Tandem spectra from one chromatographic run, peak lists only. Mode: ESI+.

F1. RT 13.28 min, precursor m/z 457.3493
peak 457.3514 100;
peak 303.3484 5;
peak 303.3103 5;
peak 252.8774 5;
peak 184.8897 6;
peak 150.1390 2;
peak 145.0994 2;
peak 129.9874 5;
peak 122.8741 2;
peak 95.0861 2;
peak 90.9772 5;
peak 87.8835 2;
peak 80.9484 3;
peak 74.0969 16;
peak 57.0706 4

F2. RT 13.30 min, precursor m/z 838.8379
peak 430.9137 5;
peak 362.9267 18;
peak 311.2935 2;
peak 303.3198 3;
peak 294.9396 5;
peak 227.9556 4;
peak 226.9514 100;
peak 191.1793 4;
peak 158.9641 55;
peak 133.1009 2;
peak 109.1010 3;
peak 107.0858 2;
peak 95.0858 4;
peak 90.9771 49;
peak 81.0705 3;
peak 74.0970 41

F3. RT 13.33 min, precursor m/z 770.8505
peak 362.9249 10;
peak 294.9388 4;
peak 227.9551 5;
peak 226.9512 100;
peak 191.1792 3;
peak 158.9639 57;
peak 109.1012 3;
peak 95.0857 3;
peak 90.9770 65;
peak 81.0702 3;
peak 74.0970 23;
peak 69.0704 2;
peak 57.0705 5

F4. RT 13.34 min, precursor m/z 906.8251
peak 479.2393 3;
peak 430.9137 9;
peak 411.3619 3;
peak 362.9259 21;
peak 323.0913 3;
peak 294.9381 5;
peak 227.9537 3;
peak 226.9511 100;
peak 191.1789 4;
peak 158.9639 47;
peak 135.1165 3;
peak 109.1013 4;
peak 107.0861 3;
peak 95.0858 5;
peak 90.9770 42;
peak 81.0704 4;
peak 74.0970 45;
peak 69.0704 3

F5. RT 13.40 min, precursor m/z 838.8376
peak 430.9131 5;
peak 362.9255 17;
peak 294.9395 5;
peak 227.9541 4;
peak 226.9513 100;
peak 217.7836 3;
peak 217.7565 3;
peak 191.1793 3;
peak 158.9641 51;
peak 135.1169 2;
peak 133.1012 3;
peak 109.1016 3;
peak 107.0859 2;
peak 95.0859 4;
peak 90.9771 51;
peak 81.0702 4;
peak 74.0970 30;
peak 69.0705 3

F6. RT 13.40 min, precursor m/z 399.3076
peak 399.3083 79;
peak 311.2944 3;
peak 303.3176 3;
peak 265.9613 4;
peak 197.9749 13;
peak 158.9639 10;
peak 129.9876 100;
peak 118.8373 2;
peak 100.9676 2;
peak 90.9770 42;
peak 85.9980 8;
peak 74.0971 12;
peak 73.0288 3;
peak 62.9823 23

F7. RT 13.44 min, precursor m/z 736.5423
peak 664.4589 6;
peak 663.4539 8;
peak 608.3898 4;
peak 607.3918 9;
peak 552.3320 7;
peak 551.3281 15;
peak 496.2666 3;
peak 495.2653 10;
peak 439.2009 4;
peak 345.1602 3;
peak 303.3181 2;
peak 191.1792 3;
peak 109.1011 3;
peak 95.0856 4;
peak 81.0703 3;
peak 75.1001 4;
peak 74.0970 100;
peak 57.0705 15

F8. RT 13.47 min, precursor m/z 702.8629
peak 362.9259 5;
peak 303.3441 2;
peak 294.9385 3;
peak 227.9551 5;
peak 226.9513 100;
peak 191.1792 3;
peak 158.9640 61;
peak 133.0860 2;
peak 90.9771 73;
peak 89.0601 5;
peak 74.0970 10

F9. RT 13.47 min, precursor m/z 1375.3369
peak 1375.3376 100;
peak 1360.3217 1;
peak 362.0282 1;
peak 361.0269 1;
peak 360.0313 1;
peak 359.0291 1;
peak 357.0668 2;
peak 355.0716 1;
peak 301.0605 2;
peak 299.0623 1;
peak 287.0063 2;
peak 285.0075 2;
peak 226.9501 2;
peak 167.0558 1;
peak 153.1431 1;
peak 153.0319 2;
peak 152.9210 3;
peak 152.8101 5

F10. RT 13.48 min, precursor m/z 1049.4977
peak 708.5242 4;
peak 707.5176 7;
peak 595.5329 8;
peak 594.5297 51;
peak 593.5264 100;
peak 95.0863 3;
peak 74.0970 11

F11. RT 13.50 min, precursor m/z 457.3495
peak 457.3519 100;
peak 303.3243 4;
peak 250.7778 3;
peak 217.7776 9;
peak 217.7520 8;
peak 184.8886 5;
peak 159.1161 3;
peak 129.9877 5;
peak 105.0692 3;
peak 90.9771 6;
peak 78.0887 2;
peak 74.0971 14

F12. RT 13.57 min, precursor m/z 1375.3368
peak 1375.3375 100;
peak 1360.3065 1;
peak 430.9148 2;
peak 422.8837 1;
peak 362.9252 3;
peak 354.8950 1;
peak 343.8188 1;
peak 303.3271 1;
peak 226.9512 13;
peak 218.9197 2;
peak 217.1811 1;
peak 217.1545 2;
peak 216.9229 1;
peak 158.9639 6;
peak 153.1439 1;
peak 153.0317 2;
peak 152.9213 3;
peak 152.8101 5

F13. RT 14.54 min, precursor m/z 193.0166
peak 188.9243 90;
peak 167.0556 78;
peak 149.0967 62;
peak 149.0593 37;
peak 147.1170 74;
peak 135.1165 55;
peak 135.0804 56;
peak 135.0443 59;
peak 133.1016 75;
peak 121.1018 63;
peak 109.1014 51;
peak 107.0856 85;
peak 105.0699 48;
peak 104.0706 46;
peak 95.0859 77;
peak 93.0702 100;
peak 91.0541 40;
peak 81.0704 47

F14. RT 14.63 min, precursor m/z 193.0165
peak 188.9242 95;
peak 167.0555 74;
peak 149.0954 43;
peak 149.0598 50;
peak 147.1170 53;
peak 135.1167 68;
peak 135.0439 69;
peak 133.1006 53;
peak 121.1013 56;
peak 119.0854 51;
peak 109.1007 49;
peak 109.0643 52;
peak 107.0857 100;
peak 95.0857 81;
peak 93.0702 57;
peak 81.0700 48;
peak 73.0472 52;
peak 69.0704 38

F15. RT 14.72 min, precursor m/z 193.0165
peak 188.9243 100;
peak 170.9131 83;
peak 167.0557 67;
peak 149.0955 52;
peak 149.0591 60;
peak 147.1163 56;
peak 135.1164 80;
peak 135.0436 58;
peak 133.1004 58;
peak 121.1010 82;
peak 119.0855 87;
peak 107.0854 98;
peak 105.0700 57;
peak 97.0649 50;
peak 95.0854 96;
peak 93.0700 72;
peak 81.0702 54;
peak 57.0706 67

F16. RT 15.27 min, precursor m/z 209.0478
peak 209.0474 34;
peak 207.0324 10;
peak 205.9268 40;
peak 204.9381 7;
peak 203.9384 100;
peak 193.0180 6;
peak 187.9169 32;
peak 185.9277 42;
peak 168.9254 6;
peak 167.9775 5;
peak 167.9174 14;
peak 144.9610 33;
peak 123.0812 5;
peak 116.9667 16;
peak 107.0860 6;
peak 81.0704 5;
peak 79.0551 5;
peak 73.0477 7

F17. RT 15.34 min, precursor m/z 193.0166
peak 175.0748 49;
peak 167.0549 80;
peak 149.0953 61;
peak 149.0589 50;
peak 149.0447 47;
peak 147.1162 57;
peak 137.0954 50;
peak 135.1169 81;
peak 133.1007 82;
peak 121.1008 68;
peak 119.0854 55;
peak 107.0857 76;
peak 105.0698 55;
peak 104.0705 50;
peak 95.0856 100;
peak 93.0699 92;
peak 81.0701 52;
peak 69.0705 60

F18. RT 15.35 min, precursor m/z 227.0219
peak 227.0199 27;
peak 219.9639 65;
peak 185.1329 40;
peak 173.1326 30;
peak 143.0856 32;
peak 131.0853 36;
peak 111.1174 28;
peak 109.0645 28;
peak 93.9741 26;
peak 83.0860 54;
peak 81.0700 33;
peak 71.0859 67;
peak 69.0704 94;
peak 57.0706 100;
peak 57.0341 36;
peak 55.0548 70

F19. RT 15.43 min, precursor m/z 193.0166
peak 193.0155 40;
peak 177.0908 50;
peak 167.0554 76;
peak 149.0597 43;
peak 147.1161 58;
peak 135.1169 100;
peak 135.0800 41;
peak 129.0734 38;
peak 121.1009 47;
peak 121.0653 46;
peak 119.0859 47;
peak 109.1016 56;
peak 107.0860 91;
peak 95.0859 81;
peak 93.0703 75;
peak 81.0703 92;
peak 79.0550 47;
peak 57.0706 43

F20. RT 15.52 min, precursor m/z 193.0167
peak 167.0558 100;
peak 149.0965 52;
peak 149.0451 62;
peak 135.1169 74;
peak 135.0809 54;
peak 133.1012 69;
peak 123.0802 51;
peak 121.1012 74;
peak 119.0856 53;
peak 109.1016 65;
peak 107.0856 80;
peak 105.0702 55;
peak 104.0707 65;
peak 93.0704 56;
peak 91.0582 49;
peak 81.0704 82;
peak 69.0705 58;
peak 56.0502 50

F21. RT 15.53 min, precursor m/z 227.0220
peak 192.1557 32;
peak 184.1245 27;
peak 176.0315 29;
peak 159.0804 34;
peak 149.1880 29;
peak 131.0856 30;
peak 109.1012 34;
peak 102.8550 28;
peak 97.1017 42;
peak 95.0861 42;
peak 86.0966 43;
peak 83.0861 84;
peak 81.0704 39;
peak 75.0273 29;
peak 69.0705 99;
peak 57.0705 100;
peak 57.0344 44;
peak 55.0549 79

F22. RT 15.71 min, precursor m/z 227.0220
peak 221.1858 88;
peak 109.9196 29;
peak 97.1015 31;
peak 95.0859 38;
peak 86.0969 35;
peak 83.0858 64;
peak 81.0702 38;
peak 78.1105 32;
peak 71.0860 69;
peak 69.0704 100;
peak 57.0705 85;
peak 55.0548 84

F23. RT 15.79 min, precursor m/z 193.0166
peak 167.0556 100;
peak 149.0958 62;
peak 149.0598 45;
peak 149.0453 47;
peak 135.1166 44;
peak 135.0798 58;
peak 133.1015 68;
peak 123.0801 55;
peak 121.1011 75;
peak 119.0857 47;
peak 109.1015 57;
peak 107.0858 98;
peak 104.0711 46;
peak 95.0859 76;
peak 93.0704 60;
peak 69.0708 54;
peak 67.0548 45;
peak 57.0704 59

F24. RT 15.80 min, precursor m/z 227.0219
peak 221.1852 66;
peak 221.1633 38;
peak 201.1295 30;
peak 157.1006 54;
peak 131.0851 33;
peak 121.1009 42;
peak 116.1066 34;
peak 105.0697 36;
peak 97.1014 41;
peak 96.0176 30;
peak 83.0858 88;
peak 81.0701 38;
peak 71.0859 52;
peak 69.0704 100;
peak 57.0704 90;
peak 57.0342 28;
peak 55.0549 73

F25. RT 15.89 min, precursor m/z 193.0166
peak 175.1478 46;
peak 169.0340 44;
peak 167.0549 66;
peak 149.0964 57;
peak 149.0440 59;
peak 147.1170 84;
peak 137.0964 53;
peak 135.1171 44;
peak 121.1011 77;
peak 119.0855 58;
peak 109.1011 65;
peak 109.0649 45;
peak 107.0858 100;
peak 104.0706 76;
peak 95.0862 82;
peak 93.0704 56;
peak 81.0704 70;
peak 56.0501 51

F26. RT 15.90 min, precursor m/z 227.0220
peak 221.1863 42;
peak 221.1624 41;
peak 211.8574 30;
peak 203.8111 26;
peak 185.1328 51;
peak 119.0850 34;
peak 116.1073 29;
peak 86.0968 49;
peak 83.0859 45;
peak 81.0704 32;
peak 71.0862 54;
peak 69.0705 90;
peak 67.0551 37;
peak 57.0705 100;
peak 55.0550 41

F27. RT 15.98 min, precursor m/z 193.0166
peak 193.0164 52;
peak 167.0553 100;
peak 149.0454 51;
peak 147.1162 44;
peak 135.1174 73;
peak 121.1010 48;
peak 109.1016 44;
peak 107.0859 68;
peak 105.0702 44;
peak 104.0711 74;
peak 95.0863 78;
peak 93.0703 86;
peak 83.0860 44;
peak 81.0705 66;
peak 73.0475 58;
peak 69.0705 62;
peak 57.0705 71;
peak 56.0501 50

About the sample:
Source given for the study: environmental samples
Acquired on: Q Exactive HF
Preparation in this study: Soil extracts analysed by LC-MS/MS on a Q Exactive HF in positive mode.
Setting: forest
Method: positive mode LC-MS/MS, Q Exactive HF
Material: forest soil
Study: Tuebingen Forest Soil Meta-Metabolome
